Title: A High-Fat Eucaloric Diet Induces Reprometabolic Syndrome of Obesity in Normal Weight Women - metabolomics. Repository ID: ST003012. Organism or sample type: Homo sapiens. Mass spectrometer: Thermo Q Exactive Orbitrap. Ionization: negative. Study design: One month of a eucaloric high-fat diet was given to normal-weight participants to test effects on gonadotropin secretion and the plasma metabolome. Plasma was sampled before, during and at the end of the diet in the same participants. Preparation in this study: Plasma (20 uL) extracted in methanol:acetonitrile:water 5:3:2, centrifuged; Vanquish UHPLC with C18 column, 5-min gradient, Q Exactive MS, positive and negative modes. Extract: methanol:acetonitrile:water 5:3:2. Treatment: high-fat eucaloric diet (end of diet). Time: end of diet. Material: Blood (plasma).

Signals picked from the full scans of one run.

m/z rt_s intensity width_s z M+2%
231.100 178 2.1e5 15 - -
291.210 178 2.0e5 2 - -
217.084 178 1.9e5 3 - -
151.050 178 1.8e5 51 - -
229.121 178 1.8e5 20 - -
253.084 178 1.6e5 13 - -
109.003 178 1.3e5 11 - -
185.027 178 1.3e5 2 - -
87.839 178 1.3e5 15 - -
147.055 178 1.2e5 6 - -
269.213 178 1.2e5 2 - -
293.180 178 1.1e5 4 - -
127.014 178 8.8e4 9 - -
573.453 178 3.4e5 2 - -
66.942 178 2.2e5 2 - -
154.061 178 1.7e5 3 - -
171.102 178 1.1e5 3 - -
248.080 178 1.1e5 8 - -
86.062 178 7.9e4 4 - -
68.062 178 2.1e5 3 - -
313.239 179 2.7e5 2 - -
297.244 179 2.2e5 2 - -
270.111 179 2.1e5 7 - -
265.096 179 1.8e5 5 - -
134.046 179 1.5e5 20 - -
226.073 179 1.5e5 13 - -
203.068 179 1.5e5 6 - -
230.068 179 1.4e5 3 - -
295.228 179 1.3e5 2 - -
145.048 179 1.1e5 3 - -
207.088 179 1.1e5 2 - -
108.040 179 8.8e4 4 - -
381.174 179 3.4e5 3 - -
201.078 179 3.0e5 12 - -
393.313 179 2.7e5 2 - -
166.061 179 2.6e5 6 - -
418.308 179 2.3e5 3 - -
365.281 179 2.1e5 4 - -
689.522 179 2.0e5 4 1 -
312.255 179 2.0e5 3 - -
176.046 179 1.9e5 5 - -
240.089 179 1.7e5 13 - -
164.057 179 1.6e5 30 - -
307.143 179 1.4e5 11 - -
639.576 179 9.6e4 2 - -
299.259 179 8.7e4 4 - -
341.270 179 5.1e5 2 1 -
317.226 179 5.0e5 3 1 28
400.297 179 3.9e5 2 - -
833.619 179 3.8e5 4 - -
346.286 179 3.6e5 2 - -
68.062 179 2.6e5 2 - -
521.334 179 2.4e5 3 - -
67.949 179 2.3e5 3 - -
255.100 179 2.3e5 56 - -
415.308 179 2.2e5 4 - -
473.364 179 2.2e5 6 - -
432.323 179 1.9e5 2 - -
70.563 179 1.9e5 3 - -
443.357 179 1.9e5 4 - -
199.098 179 1.3e5 11 - -
701.536 179 1.2e5 2 - -
238.093 179 1.1e5 4 - -
379.297 180 3.4e5 3 - -
815.608 180 1.5e5 3 - -
414.313 180 1.3e5 2 - -
214.073 180 5.0e5 9 - -
228.100 180 5.0e5 9 - -
160.051 180 4.9e5 12 - -
94.040 180 4.8e5 4 - -
164.046 180 4.8e5 58 - -
116.923 180 4.6e5 12 - -
137.046 180 3.9e5 6 - -
135.944 180 3.9e5 24 - -
134.054 180 3.8e5 49 - -
229.084 180 3.8e5 49 - -
204.089 180 3.8e5 10 - -
116.923 180 3.7e5 3 - -
98.035 180 3.6e5 9 - -
96.008 180 3.5e5 48 - -
67.029 180 3.4e5 48 - -
137.034 180 3.4e5 62 - -
241.084 180 3.0e5 49 - -
173.065 180 3.0e5 3 - -
214.109 180 2.7e5 12 - -
123.066 180 2.7e5 10 - -
152.045 180 2.6e5 52 - -
214.092 180 2.4e5 4 - -
81.044 180 2.3e5 8 - -
84.019 180 2.2e5 4 - -
212.057 180 2.0e5 9 - -
203.057 180 1.9e5 4 - -
84.021 180 1.9e5 12 - -
226.092 180 1.8e5 6 - -
100.039 180 1.8e5 4 - -
217.073 180 1.6e5 8 - -
137.939 180 1.6e5 7 - -
232.084 180 1.6e5 11 - -
110.071 180 1.5e5 10 - -
218.068 180 1.4e5 32 - -
